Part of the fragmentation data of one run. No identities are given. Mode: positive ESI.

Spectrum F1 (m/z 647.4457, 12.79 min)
	647.4476=100
	535.3208=19
	211.0621=12
	166.0650=11
	645.4882=8
	193.0498=8
	280.1438=8
	612.4496=7
	229.0674=7
	378.2253=7

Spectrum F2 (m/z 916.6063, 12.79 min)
	916.6117=100
	914.6010=25
	913.6195=15
	591.2618=14
	378.1942=12
	321.1355=11
	559.2335=10
	360.1875=9
	379.1916=8
	579.2479=8

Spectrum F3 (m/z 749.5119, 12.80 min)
	709.3788=100
	710.3840=44
	711.3806=40
	749.5173=26
	712.3884=20
	747.5060=13
	693.3401=9
	695.4030=8
	746.5312=7
	495.3135=7

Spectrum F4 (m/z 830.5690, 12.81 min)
	830.5753=100
	828.5571=63
	334.1635=20
	295.1185=16
	656.4023=14
	770.5538=13
	658.4256=12
	551.5037=12
	306.1700=11
	352.1754=11

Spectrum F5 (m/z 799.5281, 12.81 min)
	799.5341=100
	497.3084=25
	543.2961=14
	498.3103=12
	313.2724=8
	544.2913=6
	319.1555=6
	239.2352=5
	161.1286=5
	173.1339=5

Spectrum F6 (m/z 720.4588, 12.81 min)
	717.2881=100
	720.4597=77
	718.2902=69
	629.2428=32
	716.2890=31
	630.2408=28
	585.2521=25
	538.2115=22
	539.1971=20
	269.1924=15

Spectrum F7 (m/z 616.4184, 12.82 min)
	616.4182=100
	360.2350=56
	361.2386=35
	328.2101=21
	313.2726=20
	362.2318=20
	267.2119=17
	614.5974=14
	285.2231=12
	114.0380=11

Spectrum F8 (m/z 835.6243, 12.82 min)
	833.5375=100
	277.1063=48
	835.6271=41
	551.5024=34
	295.1161=27
	831.5805=25
	832.5839=21
	313.2717=20
	314.2730=16
	358.1683=15

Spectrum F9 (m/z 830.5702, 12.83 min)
	830.5778=100
	828.5587=46
	334.1654=22
	295.1174=17
	770.5498=12
	771.5663=11
	288.1623=9
	352.1751=7
	659.4366=7
	270.1473=6

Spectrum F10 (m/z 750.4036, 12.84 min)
	709.3792=100
	711.3799=67
	710.3840=49
	712.3793=23
	747.4876=7
	693.3525=6
	713.3887=4
	750.4117=4
	748.5059=4
	746.5405=3

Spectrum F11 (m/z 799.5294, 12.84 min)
	799.5313=100
	543.2926=26
	313.2721=16
	544.2941=14
	497.3083=14
	150.1266=11
	647.4483=11
	499.3206=9
	796.6017=8
	347.0651=8

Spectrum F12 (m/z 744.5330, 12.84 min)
	744.5370=100
	742.5237=63
	709.3816=45
	632.4118=20
	699.2010=18
	665.1837=16
	697.2019=15
	207.1364=15
	639.1796=15
	630.3981=14

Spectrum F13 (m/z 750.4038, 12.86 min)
	709.3790=100
	711.3791=57
	710.3824=50
	712.3806=26
	747.4995=17
	748.5069=10
	251.0915=10
	713.3793=6
	495.2957=5
	693.3472=4

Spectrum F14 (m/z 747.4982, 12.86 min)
	709.3798=100
	710.3814=43
	747.5021=38
	711.3787=31
	251.0910=18
	745.5416=8
	744.5351=6
	693.3476=5
	233.0794=4
	687.4767=4

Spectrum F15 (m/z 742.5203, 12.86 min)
	742.5187=100
	251.0893=61
	575.3501=35
	687.4811=21
	205.0870=20
	269.1003=19
	311.2601=16
	633.4211=15
	632.4092=15
	630.4012=15

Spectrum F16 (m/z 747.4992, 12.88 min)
	709.3815=100
	747.5038=57
	710.3864=34
	251.0920=25
	711.3805=24
	687.4793=7
	575.3537=7
	205.0861=7
	744.5356=5
	233.0811=4

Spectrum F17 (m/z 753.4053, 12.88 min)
	709.3811=100
	711.3805=84
	710.3828=63
	712.3828=31
	713.3878=8
	750.5219=8
	749.5088=7
	693.3463=6
	695.3469=4

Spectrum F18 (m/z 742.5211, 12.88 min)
	742.5236=100
	251.0914=92
	205.0848=37
	630.3982=27
	687.4821=24
	269.1002=23
	575.3547=23
	635.3732=20
	233.0817=20
	632.4100=20

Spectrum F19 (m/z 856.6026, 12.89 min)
	306.1134=100
	856.6042=55
	307.1139=26
	128.1032=8
	801.5424=6
	749.5177=6
	854.5656=6
	308.1138=6
	262.1205=6
	605.2744=6

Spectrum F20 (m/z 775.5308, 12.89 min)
	775.5323=100
	772.5487=17
	551.2806=14
	771.5969=14
	663.4188=11
	773.5284=9
	664.4143=8
	101.0942=7
	534.2841=7
	140.0547=7

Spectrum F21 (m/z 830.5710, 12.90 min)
	830.5765=100
	828.5602=24
	770.5527=12
	334.1608=12
	277.1070=11
	658.4249=9
	771.5532=7
	316.1559=5
	288.1602=5
	486.2794=5

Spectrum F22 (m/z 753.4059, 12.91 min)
	709.3813=100
	711.3808=83
	710.3835=61
	712.3821=36
	713.3854=9
	693.3481=4
	749.5197=4
	694.3517=4
	695.3503=3
	750.5190=3

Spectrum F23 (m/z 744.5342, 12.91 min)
	251.0912=100
	744.5380=76
	709.3789=64
	269.1023=58
	742.5223=46
	687.4804=38
	205.0861=33
	233.0810=28
	575.3565=26
	252.0935=18

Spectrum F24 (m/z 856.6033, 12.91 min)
	306.1138=100
	856.6087=51
	307.1162=17
	853.6274=14
	146.1165=13
	853.5681=10
	308.1140=10
	854.6459=9
	376.2238=7
	689.4171=6

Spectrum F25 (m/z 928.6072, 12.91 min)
	928.6135=100
	868.5895=19
	344.1863=14
	372.1813=10
	354.1665=10
	390.1921=10
	925.6425=9
	123.0951=9
	593.2675=8
	349.1667=7

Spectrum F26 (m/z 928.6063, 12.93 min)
	928.6086=100
	390.1917=19
	372.1812=11
	868.5831=7
	373.1862=6
	757.4643=6
	869.6084=6
	326.1725=5
	593.2742=4
	607.2605=4

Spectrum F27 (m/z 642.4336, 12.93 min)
	360.2367=100
	642.4324=49
	361.2334=15
	211.0594=14
	535.3315=11
	143.0834=10
	372.2025=10
	117.0662=9
	390.2494=8
	391.2741=8

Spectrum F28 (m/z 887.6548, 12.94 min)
	887.6581=100
	610.2674=19
	609.2776=16
	885.5060=14
	549.2448=13
	711.3735=12
	146.1153=11
	162.1271=11
	775.5290=11
	591.2444=11

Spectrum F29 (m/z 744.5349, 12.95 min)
	744.5389=100
	251.0916=93
	269.1021=86
	709.3801=80
	233.0808=44
	205.0858=42
	687.4791=41
	575.3547=26
	742.5254=21
	684.5184=21

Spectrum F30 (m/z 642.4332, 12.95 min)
	360.2349=100
	642.4390=58
	211.0574=18
	361.2395=18
	283.2598=12
	328.2083=11
	358.2215=11
	639.4893=9
	140.0513=9
	323.1872=9

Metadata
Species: Cyanobacteria
Acquired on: maXis
Preparation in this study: Crude extracts of field-collected cyanobacteria analysed by LC-MS/MS on a Bruker maXis instrument.
Material: field-collected marine cyanobacteria crude extract
Method: maXis LC-MS/MS
Project: Marine Cyanobacteria of Panamanian and Red Sea Origin
